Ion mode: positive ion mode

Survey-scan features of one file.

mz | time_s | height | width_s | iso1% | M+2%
343.130 | 166 | 1.7e4 | 3 | 12 | -
497.224 | 166 | 3.4e3 | 2 | - | -
413.683 | 167 | 3.4e3 | 3 | 51 | -
397.226 | 167 | 7.7e3 | 3 | 51 | -
268.090 | 167 | 4.0e3 | 3 | - | -
492.650 | 167 | 3.7e3 | 2 | - | -
248.223 | 167 | 1.2e4 | 2 | 14 | -
663.885 | 167 | 3.5e3 | 3 | 84 | -
911.951 | 167 | 3.5e3 | 2 | 93 | -
442.928 | 167 | 7.1e3 | 2 | 78 | -
455.227 | 168 | 3.8e3 | 2 | 99 | -
443.606 | 168 | 3.5e3 | 2 | - | -
656.683 | 169 | 4.6e3 | 3 | 100 | -
239.966 | 169 | 9.3e3 | 8 | - | -
375.168 | 170 | 8.2e3 | 2 | 19 | 35
695.043 | 170 | 6.0e3 | 2 | 110 | -
578.305 | 170 | 4.0e3 | 3 | 91 | -
476.305 | 170 | 2.3e4 | 2 | 19 | -
481.262 | 170 | 1.2e4 | 2 | 20 | -
610.991 | 171 | 3.5e3 | 2 | 102 | -
257.979 | 171 | 9.1e3 | 8 | - | -
257.161 | 171 | 7.1e3 | 2 | - | -
126.989 | 171 | 4.2e3 | 125 | - | -
645.314 | 171 | 3.4e3 | 3 | - | -
538.529 | 172 | 5.4e3 | 2 | - | -
538.280 | 172 | 4.5e3 | 2 | 83 | -
167.549 | 172 | 3.4e3 | 107 | - | -
578.253 | 172 | 6.2e3 | 2 | 82 | -
434.191 | 172 | 5.8e3 | 1 | 28 | -
847.899 | 172 | 5.8e3 | 2 | 80 | -
433.941 | 172 | 5.7e3 | 2 | 56 | -
539.785 | 172 | 3.7e3 | 4 | - | -
594.613 | 172 | 4.8e3 | 2 | 101 | -
469.750 | 172 | 4.6e3 | 2 | - | -
469.499 | 172 | 4.4e3 | 2 | 47 | -
282.907 | 172 | 3.6e3 | 6 | - | -
625.664 | 172 | 3.3e3 | 3 | 82 | -
393.201 | 173 | 3.5e4 | 2 | 41 | -
393.452 | 173 | 3.0e4 | 2 | - | -
523.933 | 173 | 2.0e4 | 2 | 84 | -
